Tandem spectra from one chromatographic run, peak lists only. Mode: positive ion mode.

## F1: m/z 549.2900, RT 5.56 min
BEGIN PEAKS
(100.966, 4)
(114.096, 5)
(176.011, 4)
(176.066, 22)
(183.126, 4)
(201.125, 7)
(202.045, 4)
(220.137, 4)
(231.072, 5)
(236.065, 4)
(246.092, 7)
(247.055, 5)
(258.142, 5)
(260.153, 4)
(274.344, 4)
(299.674, 4)
(305.218, 5)
(361.244, 5)
(367.159, 12)
(374.236, 5)
(396.214, 11)
(397.226, 5)
(408.207, 5)
(413.203, 5)
(436.201, 5)
(437.245, 4)
(503.292, 6)
(549.291, 100)
END PEAKS

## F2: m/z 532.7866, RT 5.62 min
BEGIN PEAKS
(149.084, 11)
(161.057, 12)
(164.106, 76)
(165.113, 20)
(186.089, 18)
(187.094, 11)
(188.093, 11)
(190.088, 12)
(192.095, 13)
(223.132, 29)
(224.131, 26)
(225.139, 19)
(346.236, 14)
(374.231, 52)
(377.112, 11)
(397.212, 9)
(398.217, 15)
(399.228, 11)
(415.226, 19)
(416.230, 69)
(417.232, 40)
(471.245, 9)
(487.323, 9)
(509.219, 9)
(517.813, 10)
(529.315, 100)
(530.316, 56)
(532.782, 17)
END PEAKS

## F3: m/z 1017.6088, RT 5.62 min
BEGIN PEAKS
(162.089, 7)
(164.107, 13)
(166.111, 6)
(232.098, 8)
(313.279, 7)
(346.238, 11)
(347.229, 7)
(358.246, 6)
(374.234, 17)
(376.231, 8)
(380.241, 10)
(396.216, 14)
(398.249, 11)
(401.875, 7)
(414.223, 20)
(415.226, 23)
(464.282, 7)
(497.265, 7)
(513.293, 100)
(514.291, 41)
(519.285, 7)
(527.173, 9)
(527.307, 43)
(528.311, 16)
(531.242, 7)
(533.308, 7)
(545.299, 8)
(1014.686, 6)
END PEAKS

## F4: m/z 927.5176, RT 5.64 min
BEGIN PEAKS
(227.144, 2)
(292.093, 1)
(313.262, 2)
(374.230, 2)
(375.243, 2)
(394.143, 2)
(396.212, 2)
(406.291, 2)
(411.215, 2)
(414.228, 6)
(420.279, 1)
(421.227, 5)
(421.258, 2)
(427.398, 2)
(527.306, 8)
(528.317, 5)
(589.306, 2)
(679.866, 2)
(829.405, 3)
(830.388, 3)
(830.451, 2)
(831.493, 2)
(832.459, 1)
(853.720, 1)
(858.809, 2)
(871.027, 2)
(900.518, 2)
(927.518, 100)
END PEAKS

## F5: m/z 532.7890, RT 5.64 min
BEGIN PEAKS
(164.107, 69)
(165.107, 10)
(186.085, 21)
(187.092, 12)
(190.085, 13)
(223.129, 44)
(223.164, 9)
(224.135, 15)
(225.135, 24)
(236.034, 14)
(294.079, 11)
(303.114, 11)
(346.234, 25)
(347.238, 11)
(374.233, 62)
(375.234, 30)
(377.113, 10)
(397.212, 21)
(398.221, 16)
(414.225, 11)
(415.230, 23)
(416.228, 79)
(417.234, 29)
(418.232, 17)
(528.320, 13)
(529.314, 100)
(530.317, 68)
(532.788, 16)
END PEAKS

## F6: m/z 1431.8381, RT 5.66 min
BEGIN PEAKS
(927.520, 100)
(928.523, 51)
(929.526, 19)
(930.531, 4)
END PEAKS

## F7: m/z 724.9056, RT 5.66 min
BEGIN PEAKS
(75.968, 7)
(144.134, 6)
(165.105, 7)
(196.167, 6)
(217.098, 5)
(364.685, 6)
(374.226, 7)
(374.262, 10)
(395.223, 9)
(400.718, 8)
(401.220, 8)
(401.721, 6)
(429.714, 8)
(462.206, 7)
(472.247, 100)
(472.748, 51)
(473.246, 35)
(473.756, 11)
(474.243, 11)
(474.739, 7)
(481.744, 6)
(523.284, 7)
(524.291, 5)
(524.815, 7)
(609.197, 7)
(651.718, 5)
(690.294, 7)
(724.913, 10)
END PEAKS

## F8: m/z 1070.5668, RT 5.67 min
BEGIN PEAKS
(259.022, 13)
(313.157, 13)
(354.078, 17)
(374.234, 26)
(407.102, 13)
(414.230, 17)
(416.230, 13)
(436.158, 17)
(438.154, 16)
(521.243, 19)
(549.291, 34)
(550.293, 13)
(563.263, 17)
(565.261, 100)
(566.267, 46)
(567.257, 18)
(569.241, 40)
(640.259, 13)
(705.317, 51)
(706.313, 17)
(711.323, 14)
(729.355, 13)
(887.453, 23)
(888.453, 22)
(889.457, 12)
(1066.572, 23)
(1067.569, 17)
(1068.576, 15)
END PEAKS

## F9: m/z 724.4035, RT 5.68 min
BEGIN PEAKS
(334.283, 3)
(374.226, 4)
(472.247, 100)
(472.747, 71)
(473.250, 34)
(473.749, 10)
(475.747, 4)
(478.457, 3)
(543.276, 3)
(605.264, 10)
END PEAKS

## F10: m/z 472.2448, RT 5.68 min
BEGIN PEAKS
(125.097, 8)
(126.114, 7)
(134.098, 7)
(164.110, 6)
(171.137, 7)
(196.175, 6)
(199.057, 7)
(224.162, 6)
(263.073, 6)
(279.118, 6)
(303.132, 6)
(312.140, 11)
(313.174, 7)
(322.171, 6)
(327.666, 6)
(329.672, 6)
(350.139, 6)
(379.709, 6)
(400.716, 12)
(401.223, 6)
(409.716, 7)
(427.181, 6)
(447.243, 6)
(457.321, 6)
(462.204, 22)
(462.249, 6)
(465.253, 6)
(472.245, 100)
END PEAKS

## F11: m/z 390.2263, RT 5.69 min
BEGIN PEAKS
(109.102, 15)
(149.026, 23)
(149.084, 20)
(164.108, 71)
(206.818, 17)
(254.171, 15)
(275.730, 15)
(279.201, 18)
(279.237, 15)
(291.196, 15)
(306.115, 24)
(346.259, 16)
(362.233, 100)
(370.151, 16)
(388.248, 16)
END PEAKS

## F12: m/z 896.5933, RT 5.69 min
BEGIN PEAKS
(176.066, 3)
(186.092, 4)
(223.127, 12)
(224.144, 3)
(248.129, 3)
(253.125, 4)
(374.233, 3)
(375.225, 4)
(392.278, 22)
(393.279, 4)
(396.209, 9)
(397.210, 3)
(398.217, 5)
(414.223, 77)
(415.227, 20)
(416.236, 4)
(518.416, 4)
(527.309, 100)
(527.407, 4)
(528.314, 31)
(529.313, 10)
(530.331, 5)
(549.277, 4)
(556.260, 4)
(559.258, 3)
(577.449, 3)
(735.877, 4)
(779.631, 3)
END PEAKS

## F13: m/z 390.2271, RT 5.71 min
BEGIN PEAKS
(93.068, 46)
(133.088, 47)
(137.842, 59)
(149.019, 41)
(164.107, 100)
(165.108, 47)
(166.060, 52)
(184.984, 44)
(196.098, 53)
(197.153, 53)
(212.163, 44)
(214.115, 49)
(239.803, 45)
(243.049, 44)
(253.109, 44)
(278.207, 47)
(279.196, 42)
(282.167, 47)
(322.078, 48)
(332.347, 53)
(334.195, 45)
(349.279, 42)
(362.233, 87)
(363.232, 40)
(370.916, 47)
(388.306, 47)
(390.227, 91)
END PEAKS

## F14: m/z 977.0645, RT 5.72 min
BEGIN PEAKS
(165.108, 7)
(320.174, 5)
(374.230, 37)
(375.235, 5)
(471.138, 5)
(472.246, 100)
(472.746, 64)
(473.248, 34)
(473.749, 8)
(474.246, 7)
(474.745, 4)
(475.245, 6)
(527.313, 5)
(549.290, 5)
(550.325, 5)
(561.281, 8)
(724.403, 15)
(724.907, 24)
(725.409, 13)
(725.907, 9)
(807.725, 5)
(905.542, 32)
(906.539, 15)
(907.544, 7)
(908.540, 7)
(916.495, 5)
(927.516, 4)
(943.472, 6)
END PEAKS

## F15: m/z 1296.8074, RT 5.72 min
BEGIN PEAKS
(268.193, 5)
(335.171, 5)
(365.164, 4)
(375.236, 4)
(431.133, 4)
(472.244, 5)
(500.310, 5)
(549.300, 3)
(573.187, 4)
(665.012, 4)
(666.742, 4)
(759.719, 4)
(793.509, 4)
(795.388, 5)
(795.876, 4)
(927.518, 100)
(927.622, 7)
(928.521, 40)
(929.521, 23)
(930.523, 4)
(932.534, 4)
(943.472, 6)
(949.600, 4)
(1076.620, 4)
(1092.555, 4)
(1240.607, 4)
(1249.861, 5)
(1266.603, 5)
END PEAKS

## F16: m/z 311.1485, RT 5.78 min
BEGIN PEAKS
(121.065, 12)
(121.849, 3)
(122.070, 4)
(164.107, 4)
(166.054, 5)
(172.063, 4)
(188.059, 3)
(213.117, 5)
(214.114, 4)
(220.070, 3)
(222.114, 5)
(231.122, 6)
(232.125, 5)
(246.245, 3)
(247.061, 4)
(248.058, 7)
(259.322, 4)
(270.134, 3)
(272.142, 21)
(281.146, 63)
(281.207, 5)
(282.144, 8)
(290.152, 100)
(291.150, 13)
(298.063, 3)
(302.159, 5)
(309.130, 4)
END PEAKS

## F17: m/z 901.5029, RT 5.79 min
BEGIN PEAKS
(72.925, 16)
(152.108, 14)
(180.101, 48)
(181.110, 14)
(198.113, 56)
(213.121, 38)
(245.161, 20)
(267.172, 23)
(273.159, 21)
(277.151, 18)
(295.165, 100)
(311.232, 20)
(339.228, 20)
(340.228, 16)
(388.221, 18)
(392.219, 31)
(414.225, 20)
(459.091, 13)
(468.279, 14)
(527.315, 19)
(528.318, 19)
(539.319, 84)
(540.318, 22)
(549.287, 22)
(567.319, 78)
(568.322, 21)
(877.546, 16)
(901.507, 58)
END PEAKS

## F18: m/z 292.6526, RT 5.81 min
BEGIN PEAKS
(115.101, 6)
(121.064, 43)
(152.036, 7)
(160.131, 6)
(164.107, 6)
(172.064, 7)
(195.107, 13)
(196.100, 11)
(214.107, 7)
(215.076, 6)
(230.053, 6)
(231.126, 9)
(240.125, 6)
(241.083, 9)
(246.138, 9)
(248.060, 7)
(264.131, 8)
(265.072, 7)
(266.137, 6)
(272.142, 28)
(277.106, 9)
(277.216, 12)
(281.146, 65)
(281.802, 6)
(282.150, 11)
(288.330, 7)
(290.115, 6)
(290.151, 100)
END PEAKS

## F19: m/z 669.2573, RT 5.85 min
BEGIN PEAKS
(416.691, 4)
(463.203, 4)
(482.253, 4)
(495.240, 6)
(497.235, 5)
(507.232, 7)
(523.195, 15)
(524.297, 6)
(535.200, 4)
(539.230, 9)
(540.238, 6)
(545.716, 4)
(549.288, 5)
(551.229, 12)
(552.240, 7)
(553.202, 11)
(554.209, 5)
(561.285, 4)
(568.230, 22)
(569.234, 7)
(570.250, 5)
(577.248, 4)
(580.226, 4)
(596.217, 5)
(617.246, 4)
(666.509, 4)
(667.234, 9)
(669.255, 100)
END PEAKS

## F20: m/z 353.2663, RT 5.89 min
BEGIN PEAKS
(130.049, 6)
(134.104, 6)
(149.096, 6)
(161.095, 5)
(210.190, 5)
(231.168, 6)
(241.939, 5)
(268.701, 5)
(275.164, 7)
(279.033, 5)
(282.909, 5)
(288.921, 5)
(295.133, 6)
(295.222, 4)
(313.007, 5)
(322.109, 6)
(323.124, 6)
(329.168, 6)
(331.298, 4)
(332.123, 20)
(337.264, 4)
(342.186, 6)
(351.270, 11)
(353.266, 100)
END PEAKS

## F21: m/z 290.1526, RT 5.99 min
BEGIN PEAKS
(105.072, 9)
(120.934, 9)
(121.063, 44)
(144.099, 11)
(145.109, 12)
(161.057, 9)
(172.067, 9)
(195.117, 12)
(213.131, 9)
(214.109, 11)
(215.102, 10)
(223.012, 9)
(230.043, 11)
(231.117, 18)
(232.121, 19)
(240.123, 11)
(246.976, 12)
(259.091, 11)
(266.136, 10)
(268.140, 11)
(272.140, 12)
(273.215, 12)
(277.148, 12)
(279.099, 12)
(281.148, 33)
(285.144, 13)
(287.262, 11)
(290.151, 100)
END PEAKS

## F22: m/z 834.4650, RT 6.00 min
BEGIN PEAKS
(164.132, 6)
(181.122, 6)
(219.779, 10)
(291.235, 6)
(346.175, 19)
(374.236, 7)
(380.844, 6)
(396.225, 8)
(414.152, 6)
(471.684, 7)
(489.242, 7)
(511.356, 8)
(515.301, 7)
(515.382, 7)
(535.767, 6)
(549.284, 12)
(565.251, 6)
(632.064, 7)
(634.869, 6)
(653.198, 6)
(668.348, 7)
(680.392, 6)
(737.411, 17)
(738.410, 10)
(774.438, 17)
(775.435, 7)
(830.355, 7)
(834.461, 100)
END PEAKS

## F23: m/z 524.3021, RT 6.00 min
BEGIN PEAKS
(132.086, 3)
(164.106, 24)
(165.108, 5)
(179.141, 5)
(186.088, 64)
(187.094, 3)
(223.130, 100)
(224.134, 6)
(232.092, 13)
(241.144, 6)
(269.100, 5)
(315.133, 3)
(346.240, 7)
(361.148, 4)
(374.224, 3)
(379.153, 4)
(380.159, 3)
(396.216, 43)
(397.220, 12)
(414.225, 99)
(415.228, 26)
(427.256, 5)
(524.300, 12)
END PEAKS

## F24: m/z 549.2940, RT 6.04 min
BEGIN PEAKS
(127.073, 10)
(145.028, 12)
(176.064, 17)
(201.120, 13)
(202.119, 9)
(245.090, 10)
(246.103, 14)
(257.131, 11)
(278.082, 10)
(349.135, 9)
(361.247, 9)
(367.160, 20)
(368.162, 17)
(393.216, 11)
(396.210, 12)
(404.221, 9)
(420.227, 10)
(427.231, 12)
(433.208, 9)
(448.215, 10)
(485.231, 12)
(510.240, 9)
(521.248, 19)
(522.258, 16)
(530.203, 10)
(534.256, 11)
(547.377, 12)
(549.292, 100)
END PEAKS

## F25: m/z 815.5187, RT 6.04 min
BEGIN PEAKS
(133.068, 8)
(134.094, 8)
(164.108, 21)
(165.106, 10)
(171.102, 9)
(275.138, 14)
(318.241, 8)
(346.238, 9)
(359.344, 8)
(363.251, 8)
(373.078, 9)
(374.259, 11)
(377.140, 9)
(392.199, 8)
(429.275, 16)
(508.233, 8)
(542.362, 27)
(544.365, 9)
(549.285, 11)
(556.077, 10)
(559.399, 9)
(602.379, 16)
(611.273, 9)
(697.526, 8)
(759.565, 8)
(773.176, 8)
(812.350, 9)
(815.513, 100)
END PEAKS

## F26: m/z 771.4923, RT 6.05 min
BEGIN PEAKS
(139.084, 6)
(164.108, 7)
(187.083, 6)
(223.080, 7)
(301.210, 7)
(334.149, 6)
(350.892, 7)
(361.240, 7)
(364.219, 7)
(374.197, 6)
(416.097, 9)
(419.230, 7)
(423.291, 7)
(429.747, 8)
(487.311, 7)
(524.209, 7)
(524.293, 7)
(527.247, 7)
(549.294, 8)
(607.254, 9)
(641.875, 7)
(647.301, 6)
(651.403, 7)
(671.436, 6)
(702.696, 6)
(703.066, 7)
(733.215, 7)
(771.487, 100)
END PEAKS

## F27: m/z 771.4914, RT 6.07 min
BEGIN PEAKS
(149.105, 6)
(161.132, 5)
(203.070, 5)
(205.813, 5)
(230.148, 5)
(292.114, 5)
(328.221, 5)
(373.223, 5)
(374.229, 8)
(384.212, 6)
(396.172, 6)
(405.422, 5)
(406.272, 5)
(413.248, 6)
(420.234, 5)
(439.148, 5)
(445.236, 6)
(487.317, 5)
(543.349, 5)
(573.267, 6)
(592.259, 5)
(606.704, 6)
(630.816, 7)
(695.440, 7)
(731.160, 6)
(735.033, 7)
(751.682, 6)
(771.487, 100)
END PEAKS

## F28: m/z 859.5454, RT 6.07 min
BEGIN PEAKS
(126.050, 9)
(150.056, 9)
(223.130, 7)
(283.188, 8)
(293.210, 8)
(373.154, 10)
(421.205, 7)
(424.298, 8)
(482.766, 8)
(528.317, 8)
(533.267, 8)
(549.291, 15)
(550.289, 10)
(552.272, 8)
(552.389, 8)
(571.273, 8)
(587.706, 10)
(628.884, 11)
(663.226, 8)
(685.173, 8)
(686.278, 9)
(702.273, 11)
(771.361, 10)
(809.335, 9)
(817.211, 9)
(822.493, 11)
(835.630, 8)
(859.538, 100)
END PEAKS

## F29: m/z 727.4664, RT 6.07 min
BEGIN PEAKS
(132.992, 8)
(164.111, 8)
(194.078, 6)
(200.098, 12)
(267.029, 7)
(281.992, 7)
(368.105, 7)
(374.146, 6)
(375.194, 7)
(385.176, 7)
(420.267, 7)
(449.246, 7)
(461.105, 8)
(473.258, 9)
(550.295, 6)
(551.767, 9)
(552.993, 6)
(564.289, 7)
(592.269, 8)
(607.846, 6)
(619.489, 7)
(627.742, 8)
(650.229, 8)
(666.885, 6)
(671.306, 7)
(675.054, 8)
(718.405, 6)
(727.461, 100)
END PEAKS

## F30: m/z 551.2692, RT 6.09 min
BEGIN PEAKS
(165.132, 8)
(176.065, 26)
(189.129, 9)
(195.081, 9)
(245.088, 11)
(246.091, 13)
(260.161, 10)
(269.140, 8)
(278.211, 9)
(287.157, 9)
(367.159, 17)
(401.202, 9)
(415.103, 9)
(420.224, 11)
(429.137, 9)
(433.198, 13)
(463.215, 14)
(479.314, 10)
(493.260, 13)
(506.001, 11)
(520.253, 11)
(521.250, 25)
(522.255, 12)
(523.269, 10)
(533.246, 12)
(548.305, 9)
(549.295, 73)
(551.266, 100)
END PEAKS

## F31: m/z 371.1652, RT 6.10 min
BEGIN PEAKS
(121.065, 4)
(123.079, 7)
(127.116, 5)
(147.117, 5)
(148.072, 4)
(159.017, 4)
(163.098, 4)
(163.881, 4)
(164.107, 100)
(165.110, 7)
(167.104, 5)
(190.082, 6)
(197.095, 4)
(207.182, 5)
(259.164, 4)
(280.116, 5)
(281.150, 4)
(293.221, 6)
(300.137, 5)
(312.833, 4)
(314.116, 5)
(323.681, 4)
(327.238, 5)
(342.225, 5)
(346.239, 37)
(349.105, 4)
(363.228, 4)
(371.163, 17)
END PEAKS

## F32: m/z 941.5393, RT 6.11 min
BEGIN PEAKS
(166.118, 9)
(185.104, 14)
(231.046, 12)
(233.149, 9)
(242.146, 11)
(293.054, 11)
(296.080, 9)
(306.172, 8)
(312.260, 12)
(356.115, 10)
(371.167, 9)
(414.224, 9)
(521.361, 10)
(549.276, 9)
(605.265, 11)
(613.409, 9)
(681.768, 9)
(682.287, 9)
(783.775, 8)
(787.395, 9)
(799.580, 9)
(833.384, 9)
(867.701, 13)
(871.509, 9)
(882.357, 12)
(888.966, 9)
(926.934, 9)
(941.530, 100)
END PEAKS

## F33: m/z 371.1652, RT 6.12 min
BEGIN PEAKS
(60.928, 8)
(117.025, 6)
(117.053, 6)
(121.063, 8)
(134.061, 6)
(145.075, 7)
(149.085, 12)
(162.090, 10)
(164.057, 7)
(164.107, 100)
(177.024, 6)
(180.146, 6)
(190.085, 16)
(234.074, 7)
(248.130, 7)
(256.305, 6)
(297.242, 6)
(332.119, 6)
(332.145, 7)
(333.168, 6)
(333.910, 7)
(338.272, 6)
(346.237, 59)
(350.163, 7)
(351.710, 6)
(353.671, 6)
(354.341, 7)
(369.323, 7)
END PEAKS

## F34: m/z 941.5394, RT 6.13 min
BEGIN PEAKS
(173.044, 3)
(191.240, 3)
(209.167, 3)
(301.170, 9)
(374.231, 4)
(402.224, 3)
(427.132, 4)
(433.162, 3)
(446.271, 4)
(488.037, 3)
(490.286, 4)
(511.162, 3)
(515.309, 4)
(528.313, 3)
(540.821, 3)
(561.383, 3)
(589.301, 4)
(604.341, 4)
(613.877, 3)
(663.357, 3)
(749.204, 3)
(773.747, 4)
(848.189, 4)
(856.118, 4)
(901.145, 3)
(928.971, 4)
(939.413, 4)
(941.533, 100)
END PEAKS

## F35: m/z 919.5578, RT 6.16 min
BEGIN PEAKS
(131.086, 21)
(166.123, 26)
(184.134, 21)
(194.112, 19)
(194.140, 25)
(195.111, 23)
(213.122, 43)
(273.163, 22)
(281.187, 19)
(291.174, 25)
(309.177, 64)
(310.186, 29)
(328.132, 24)
(329.146, 27)
(368.206, 19)
(388.226, 30)
(390.672, 26)
(443.120, 21)
(481.767, 20)
(510.313, 20)
(553.338, 34)
(554.346, 21)
(561.530, 20)
(581.336, 49)
(634.287, 20)
(891.541, 20)
(917.468, 22)
(919.545, 100)
END PEAKS

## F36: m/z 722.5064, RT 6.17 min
BEGIN PEAKS
(133.087, 49)
(134.064, 57)
(169.091, 46)
(179.111, 59)
(226.951, 53)
(247.207, 45)
(269.108, 47)
(309.213, 60)
(312.043, 54)
(313.272, 45)
(362.111, 69)
(377.218, 52)
(383.205, 68)
(387.740, 53)
(401.730, 61)
(424.891, 51)
(453.145, 59)
(455.809, 56)
(491.754, 48)
(510.884, 54)
(579.274, 56)
(587.236, 53)
(620.200, 57)
(654.323, 52)
(669.151, 54)
(699.821, 63)
(719.283, 60)
(722.504, 100)
END PEAKS

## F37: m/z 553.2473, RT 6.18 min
BEGIN PEAKS
(133.103, 6)
(137.093, 5)
(142.946, 5)
(164.108, 5)
(215.093, 4)
(226.092, 5)
(255.017, 5)
(269.130, 4)
(270.137, 5)
(299.149, 5)
(348.100, 4)
(420.240, 6)
(451.185, 5)
(453.223, 7)
(453.277, 6)
(465.197, 8)
(476.333, 5)
(480.220, 8)
(481.255, 7)
(524.208, 4)
(525.204, 9)
(525.249, 19)
(527.985, 4)
(534.308, 5)
(551.257, 12)
(551.356, 47)
(551.510, 4)
(553.243, 100)
END PEAKS

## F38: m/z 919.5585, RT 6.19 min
BEGIN PEAKS
(71.071, 15)
(127.060, 13)
(166.129, 17)
(194.123, 21)
(202.043, 15)
(212.128, 30)
(213.124, 42)
(281.188, 14)
(299.928, 13)
(304.900, 14)
(347.158, 16)
(349.188, 19)
(386.065, 15)
(415.246, 13)
(479.665, 16)
(519.211, 16)
(524.201, 13)
(553.337, 37)
(581.333, 23)
(598.710, 13)
(655.275, 17)
(694.746, 15)
(800.268, 13)
(829.685, 14)
(860.678, 14)
(881.591, 14)
(893.564, 19)
(919.550, 100)
END PEAKS

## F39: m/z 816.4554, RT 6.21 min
BEGIN PEAKS
(207.114, 4)
(226.951, 6)
(265.964, 4)
(288.155, 8)
(306.127, 4)
(374.232, 4)
(378.103, 5)
(381.244, 4)
(385.240, 5)
(390.202, 7)
(392.290, 5)
(474.224, 5)
(485.259, 4)
(543.365, 4)
(602.380, 5)
(639.293, 5)
(645.213, 4)
(660.833, 5)
(694.333, 8)
(713.435, 6)
(714.424, 9)
(742.282, 5)
(759.422, 5)
(760.420, 5)
(799.580, 5)
(805.307, 4)
(813.487, 5)
(816.453, 100)
END PEAKS

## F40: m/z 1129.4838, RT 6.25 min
BEGIN PEAKS
(119.088, 3)
(198.955, 3)
(431.817, 3)
(456.348, 3)
(481.920, 3)
(495.175, 3)
(509.283, 4)
(551.230, 4)
(563.251, 3)
(565.132, 4)
(565.242, 100)
(566.121, 4)
(566.248, 44)
(567.251, 14)
(885.463, 4)
(1017.160, 3)
(1061.360, 3)
END PEAKS

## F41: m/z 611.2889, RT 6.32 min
BEGIN PEAKS
(114.052, 9)
(122.099, 15)
(164.106, 11)
(189.042, 10)
(278.116, 10)
(352.173, 12)
(407.208, 10)
(414.354, 9)
(446.280, 11)
(452.213, 10)
(479.324, 10)
(491.269, 9)
(496.238, 27)
(510.229, 22)
(515.206, 9)
(523.219, 12)
(523.273, 13)
(526.736, 11)
(541.164, 12)
(556.139, 10)
(566.258, 10)
(568.315, 11)
(570.257, 10)
(581.231, 10)
(596.260, 15)
(598.283, 14)
(609.389, 13)
(611.287, 100)
END PEAKS

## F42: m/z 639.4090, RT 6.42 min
BEGIN PEAKS
(114.089, 8)
(135.057, 8)
(223.098, 7)
(225.181, 7)
(283.270, 7)
(284.105, 7)
(288.918, 12)
(337.798, 8)
(370.206, 7)
(372.115, 7)
(397.233, 7)
(401.153, 10)
(471.197, 8)
(502.277, 8)
(507.136, 8)
(515.952, 7)
(521.595, 7)
(533.399, 7)
(554.260, 8)
(555.310, 8)
(593.263, 8)
(600.557, 9)
(636.377, 10)
(636.475, 8)
(637.266, 11)
(637.305, 17)
(637.375, 16)
(639.408, 100)
END PEAKS

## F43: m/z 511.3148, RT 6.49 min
BEGIN PEAKS
(113.071, 4)
(145.109, 4)
(157.109, 4)
(167.141, 17)
(183.026, 4)
(186.088, 18)
(201.102, 4)
(220.937, 4)
(257.132, 4)
(275.198, 3)
(316.109, 4)
(330.238, 4)
(344.200, 6)
(353.231, 7)
(358.238, 19)
(359.244, 8)
(380.220, 100)
(381.222, 23)
(382.224, 11)
(398.233, 21)
(443.544, 4)
(449.991, 4)
(479.739, 4)
(502.277, 3)
(508.330, 8)
(508.378, 3)
(509.332, 5)
(511.314, 83)
END PEAKS

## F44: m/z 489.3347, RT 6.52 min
BEGIN PEAKS
(93.891, 8)
(121.064, 4)
(155.168, 6)
(164.111, 10)
(167.143, 62)
(168.150, 6)
(219.119, 5)
(263.127, 4)
(312.290, 5)
(330.242, 16)
(331.246, 8)
(346.206, 7)
(347.043, 5)
(358.239, 100)
(359.242, 36)
(360.212, 8)
(360.241, 15)
(361.215, 7)
(365.146, 5)
(409.691, 5)
(416.708, 6)
(428.188, 6)
(428.233, 5)
(440.140, 5)
(460.273, 5)
(473.299, 5)
(477.563, 4)
(487.318, 5)
END PEAKS

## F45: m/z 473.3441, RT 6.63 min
BEGIN PEAKS
(105.068, 7)
(215.106, 8)
(220.929, 7)
(224.123, 8)
(231.163, 8)
(246.084, 8)
(269.966, 8)
(277.998, 8)
(295.685, 7)
(311.167, 9)
(318.244, 8)
(332.220, 8)
(332.993, 8)
(360.857, 10)
(361.183, 13)
(378.876, 7)
(405.823, 7)
(411.184, 9)
(417.185, 10)
(429.219, 7)
(430.168, 9)
(434.707, 8)
(439.186, 8)
(448.505, 9)
(455.272, 7)
(457.730, 8)
(462.159, 10)
(473.343, 100)
END PEAKS

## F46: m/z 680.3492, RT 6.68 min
BEGIN PEAKS
(143.146, 3)
(158.963, 4)
(186.088, 15)
(223.131, 17)
(236.164, 5)
(274.144, 6)
(276.091, 5)
(277.087, 4)
(296.125, 6)
(347.245, 3)
(359.257, 3)
(371.163, 3)
(414.227, 12)
(459.950, 3)
(506.583, 4)
(509.305, 4)
(520.321, 3)
(552.311, 4)
(554.248, 3)
(565.259, 5)
(567.296, 7)
(577.583, 5)
(581.314, 3)
(583.249, 3)
(613.650, 3)
(665.274, 4)
(677.456, 4)
(680.352, 100)
END PEAKS

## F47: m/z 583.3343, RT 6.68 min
BEGIN PEAKS
(105.070, 12)
(240.158, 10)
(270.139, 9)
(274.134, 9)
(280.149, 10)
(280.796, 9)
(288.176, 9)
(308.218, 9)
(313.174, 11)
(323.108, 9)
(331.133, 11)
(394.290, 11)
(397.215, 15)
(410.272, 12)
(447.246, 22)
(449.133, 13)
(449.200, 10)
(482.325, 9)
(494.015, 11)
(496.384, 16)
(510.294, 9)
(514.401, 9)
(535.011, 11)
(569.198, 10)
(581.303, 10)
(581.343, 14)
(581.395, 9)
(583.336, 100)
END PEAKS

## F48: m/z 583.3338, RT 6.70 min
BEGIN PEAKS
(143.911, 8)
(152.064, 9)
(164.102, 9)
(165.123, 7)
(175.072, 10)
(183.121, 9)
(186.176, 10)
(230.926, 7)
(235.136, 9)
(236.202, 9)
(252.132, 8)
(270.148, 8)
(274.146, 15)
(276.160, 8)
(281.059, 8)
(283.201, 9)
(298.136, 10)
(324.970, 8)
(325.156, 9)
(331.980, 8)
(341.326, 9)
(369.354, 8)
(386.266, 9)
(472.296, 8)
(475.206, 8)
(568.432, 8)
(581.229, 8)
(583.334, 100)
END PEAKS

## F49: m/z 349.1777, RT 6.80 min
BEGIN PEAKS
(128.950, 5)
(139.123, 8)
(237.924, 6)
(270.316, 10)
(272.318, 5)
(273.189, 5)
(292.774, 5)
(293.213, 7)
(306.102, 6)
(310.087, 7)
(313.364, 6)
(319.039, 7)
(326.194, 6)
(327.234, 5)
(339.671, 6)
(346.244, 7)
(347.152, 6)
(347.189, 10)
(347.227, 6)
(349.178, 100)
END PEAKS

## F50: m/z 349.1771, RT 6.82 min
BEGIN PEAKS
(125.055, 7)
(130.932, 6)
(146.102, 6)
(154.048, 11)
(211.072, 8)
(218.179, 8)
(219.088, 5)
(238.066, 9)
(239.154, 6)
(250.902, 7)
(260.132, 8)
(262.944, 6)
(270.312, 6)
(295.145, 10)
(295.193, 11)
(297.179, 8)
(302.094, 7)
(308.970, 6)
(326.152, 9)
(328.146, 6)
(329.080, 6)
(330.218, 8)
(334.058, 8)
(340.871, 8)
(342.759, 6)
(347.171, 6)
(347.256, 7)
(349.177, 100)
END PEAKS

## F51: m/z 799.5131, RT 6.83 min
BEGIN PEAKS
(144.060, 10)
(222.939, 9)
(233.061, 10)
(235.280, 9)
(236.166, 9)
(313.270, 16)
(346.234, 10)
(353.228, 15)
(386.119, 9)
(392.089, 9)
(412.121, 9)
(442.337, 9)
(466.310, 9)
(469.271, 18)
(479.359, 9)
(540.266, 9)
(571.319, 15)
(622.312, 9)
(634.528, 9)
(709.408, 9)
(716.362, 10)
(720.800, 9)
(721.019, 9)
(739.386, 10)
(748.090, 10)
(760.473, 10)
(796.484, 11)
(799.518, 100)
END PEAKS

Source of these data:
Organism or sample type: Cyanobacteria
Acquired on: maXis
Preparation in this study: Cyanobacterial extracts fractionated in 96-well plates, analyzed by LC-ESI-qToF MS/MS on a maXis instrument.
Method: LC-ESI-qToF MS/MS, maXis
Title: Cyanobacteria
